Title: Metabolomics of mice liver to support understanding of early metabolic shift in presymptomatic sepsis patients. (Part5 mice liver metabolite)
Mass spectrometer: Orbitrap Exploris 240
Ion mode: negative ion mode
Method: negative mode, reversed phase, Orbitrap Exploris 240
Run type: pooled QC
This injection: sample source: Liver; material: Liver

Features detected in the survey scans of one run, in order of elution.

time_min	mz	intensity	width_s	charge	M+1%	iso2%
7.28	270.020	5.3e4	3	-	-	-
7.28	429.251	4.9e4	7	-	-	-
7.28	243.036	4.4e4	3	-	-	-
7.29	242.038	7.2e4	3	-	-	-
7.29	102.934	5.4e4	13	-	-	-
7.29	243.124	4.8e4	11	-	-	-
7.29	225.008	4.5e4	4	-	-	-
7.31	155.071	5.2e4	3	-	-	-
7.31	543.244	5.0e4	3	-	-	-
7.32	348.051	1.0e5	3	-	-	-
7.32	255.070	6.7e4	3	-	-	-
7.32	338.022	5.2e4	4	-	-	-
7.32	424.224	4.7e4	3	-	-	-
7.33	271.166	7.6e4	3	-	-	-
7.33	275.150	4.2e4	3	-	-	-
7.34	717.395	6.3e4	3	-	-	-
7.35	734.410	9.5e4	3	1	48	-
7.35	145.087	7.7e4	4	-	-	-
7.35	616.335	6.7e4	2	1	39	-
7.36	231.124	2.7e5	3	1	12	-
7.36	303.145	9.8e4	3	-	-	-
7.37	528.341	5.7e4	3	-	-	-
7.38	524.165	1.4e5	3	-	-	-
7.38	357.196	8.0e4	3	-	-	-
7.38	199.098	4.3e4	7	-	-	-
7.39	371.255	1.1e5	3	-	-	-
7.39	255.062	1.0e5	3	-	-	-
7.40	671.436	2.0e5	3	1	30	-
7.40	224.027	1.6e5	3	-	-	-
7.40	225.025	1.3e5	3	-	-	-
7.40	385.961	1.3e5	3	1	25	-
7.40	241.073	1.0e5	3	-	-	-
7.40	434.233	9.0e4	3	-	-	-
7.40	661.407	8.4e4	3	-	-	-
7.40	242.038	4.4e4	3	-	-	-
7.40	225.008	4.2e4	5	-	-	-
7.42	185.082	1.4e5	4	-	-	-
7.42	388.228	5.4e4	3	-	-	-
7.43	599.274	2.8e5	3	1	29	-
7.43	521.257	2.3e5	3	1	29	36
7.43	548.277	1.8e5	3	1	25	-
7.43	544.264	7.7e4	3	-	-	-
7.43	273.134	4.1e4	4	-	-	-
7.44	210.077	6.7e4	3	-	-	-
7.44	251.129	5.4e4	3	-	-	-
7.45	243.171	5.2e4	3	-	-	-
7.46	299.027	2.2e5	3	-	-	-
7.46	403.197	5.5e4	3	-	-	-
7.46	300.026	4.2e4	3	-	-	-
7.47	416.277	1.7e5	3	-	-	-
7.47	370.271	9.0e4	3	-	-	-
7.47	152.035	3.9e4	3	-	-	-
7.47	271.166	3.9e4	3	-	-	-
7.49	165.979	1.9e5	3	-	-	-
7.49	159.103	6.0e4	3	-	-	-
7.52	168.103	6.2e4	3	-	-	-
7.52	512.269	5.6e4	3	-	-	-
7.53	102.934	4.4e4	4	-	-	-
7.54	185.118	9.2e4	3	-	-	-
7.54	269.085	5.7e4	3	-	-	-
7.55	188.951	8.4e4	3	-	-	-
7.55	294.065	6.0e4	3	-	-	-
7.57	417.213	9.8e4	3	-	-	-
7.58	250.976	2.9e5	3	-	-	-
7.58	134.987	1.6e5	3	-	-	-
7.58	152.035	7.2e4	3	-	-	-
7.58	287.150	6.7e4	4	-	-	-
7.58	102.957	3.9e4	15	-	-	-
7.60	345.155	1.2e5	3	-	-	-
7.62	112.988	4.9e4	4	-	-	-
7.63	225.113	5.8e4	4	-	-	-
7.63	271.155	3.9e4	5	-	-	-
7.64	221.082	9.3e4	3	-	-	-
7.64	530.866	6.2e4	30	-	-	-
7.64	403.953	6.0e4	11	-	-	-
7.65	399.977	4.7e4	7	-	-	-
7.66	325.166	4.8e4	3	-	-	-
7.67	431.229	2.8e5	3	1	23	-
7.67	241.145	4.1e4	7	-	-	-
7.68	413.192	6.2e4	5	-	-	-
7.68	102.934	5.5e4	9	-	-	-
7.70	329.085	1.4e5	3	-	-	-
7.70	530.792	4.0e4	22	-	-	-
7.71	384.935	6.5e4	65	-	-	-
7.71	415.234	5.9e4	3	-	-	-
7.72	199.134	2.2e5	3	-	-	-
7.72	462.878	9.6e4	64	-	-	-
7.72	283.101	5.8e4	3	-	-	-
7.73	298.047	2.1e5	3	-	-	-
7.73	387.099	1.7e5	3	-	-	-
7.73	223.028	1.2e5	3	-	-	-
7.73	249.113	1.2e5	5	-	-	-
7.73	315.058	1.0e5	4	-	-	-
7.73	173.118	8.5e4	5	-	-	-
7.73	426.952	7.6e4	3	-	-	-
7.73	411.980	5.3e4	4	-	-	-
7.73	312.172	4.2e4	41	-	-	-
7.74	281.027	1.6e5	3	-	-	-
7.74	299.044	1.4e5	4	-	-	-
7.74	227.129	1.1e5	3	-	-	-
7.74	405.942	9.4e4	4	-	-	-
7.74	143.935	7.9e4	12	-	-	-
7.74	440.041	4.4e4	3	-	-	-
7.74	295.155	4.2e4	3	-	-	-
7.75	416.207	9.3e4	3	-	-	-
7.75	211.134	5.5e4	5	-	-	-
7.76	426.968	1.3e5	3	-	-	-
7.76	133.907	7.6e4	8	-	-	-
7.76	348.220	7.3e4	3	-	-	-
7.76	362.941	5.5e4	61	-	-	-
7.76	329.234	4.4e4	4	-	-	-
7.76	202.929	4.1e4	9	-	-	-
7.76	544.819	4.1e4	36	-	-	-
7.77	327.164	4.5e4	7	-	-	-
7.78	253.145	1.1e5	3	-	-	-
7.78	316.948	1.1e5	30	-	-	-
7.78	316.875	7.0e4	79	-	-	-
7.78	442.167	4.6e4	22	-	-	-
7.79	459.981	1.8e5	3	-	-	-
7.79	384.861	7.5e4	69	-	-	-
7.79	449.952	5.7e4	3	-	-	-
7.79	301.166	4.8e4	9	-	-	-
7.80	193.087	9.5e4	3	-	-	-
7.82	112.988	6.1e4	7	-	-	-
7.82	309.173	4.6e4	18	-	-	-
7.82	756.740	4.1e4	17	-	-	-
7.83	451.970	2.3e5	3	-	-	-
7.83	363.925	1.7e5	3	-	-	-
7.83	371.958	1.7e5	3	-	-	-
7.83	427.989	1.5e5	3	-	-	-
7.83	355.029	1.4e5	3	-	-	-
7.83	365.922	1.3e5	3	-	-	-
7.83	447.980	1.3e5	3	-	-	-
7.83	370.003	1.1e5	3	-	-	-
7.83	377.947	1.1e5	3	-	-	-
7.83	400.972	1.0e5	3	-	-	-
7.83	321.982	8.7e4	3	-	-	-
7.83	484.915	7.6e4	3	-	-	-
7.83	386.931	7.4e4	3	-	-	-
7.83	417.961	6.6e4	3	-	-	-
7.83	173.118	6.3e4	5	-	-	-
7.85	229.144	1.0e5	3	-	-	-
7.85	412.192	8.0e4	7	-	-	-
7.85	226.900	5.2e4	12	-	-	-
7.85	355.158	5.0e4	5	-	-	-
7.85	624.754	4.4e4	19	-	-	-
7.85	174.926	4.2e4	33	-	-	-
7.85	385.164	4.2e4	11	-	-	-
7.86	99.926	1.2e5	9	-	-	-
7.86	171.947	5.7e4	7	-	-	-
7.86	200.859	4.3e4	12	-	-	-
7.87	358.841	4.6e4	70	-	-	-
7.87	141.936	4.2e4	35	-	-	-
7.87	556.720	3.9e4	27	-	-	-
7.88	257.920	4.2e4	54	-	-	-
7.89	622.707	6.4e4	65	-	-	-
7.90	315.181	1.0e5	3	-	-	-
7.90	420.251	7.5e4	3	-	-	-
7.90	688.752	6.4e4	64	-	-	-
7.91	488.238	2.5e5	3	-	-	-
7.91	624.708	4.0e4	12	-	-	-
7.93	341.179	4.7e4	3	-	-	-
7.94	604.793	4.0e4	5	-	-	-
7.95	500.784	6.6e4	5	-	-	-
7.95	136.984	4.3e4	10	-	-	-
7.95	474.192	4.2e4	19	-	-	-
7.95	583.811	4.1e4	4	-	-	-
7.96	252.916	2.6e5	3	-	-	-
7.96	143.935	2.1e5	56	-	-	-
7.96	515.823	1.8e5	4	-	-	-
7.96	338.874	1.5e5	3	-	-	-
7.96	238.937	1.5e5	3	-	-	-
7.96	131.951	1.1e5	54	-	-	-
7.96	223.902	1.1e5	18	-	-	-
7.96	102.934	9.5e4	28	-	-	-
7.96	660.710	9.2e4	5	-	-	-
7.96	462.888	9.0e4	27	-	-	-
7.96	241.914	8.9e4	3	-	-	-
7.96	498.784	8.6e4	3	-	-	-
7.96	527.807	8.2e4	3	-	-	-
7.96	228.908	7.9e4	12	-	-	-
7.96	597.789	7.8e4	7	-	-	-
7.96	556.816	7.2e4	3	-	-	-
7.96	439.889	7.1e4	23	-	-	-
7.96	146.931	6.9e4	10	-	-	-
7.96	190.934	6.3e4	10	-	-	-
7.96	342.825	6.3e4	3	-	-	-
7.96	237.931	5.9e4	5	-	-	-
7.96	406.862	5.8e4	6	-	-	-
7.96	446.161	5.8e4	14	-	-	-
7.96	410.812	5.4e4	11	-	-	-
7.96	418.846	5.2e4	5	-	-	-
7.96	147.947	5.2e4	13	-	-	-
7.96	163.978	4.9e4	7	-	-	-
7.96	124.891	4.5e4	22	-	-	-
7.96	223.951	4.5e4	11	-	-	-
7.96	482.811	4.0e4	3	-	-	-
7.96	436.132	3.9e4	26	-	-	-
7.97	438.098	2.3e5	3	-	-	-
7.97	428.070	2.1e5	3	1	28	-
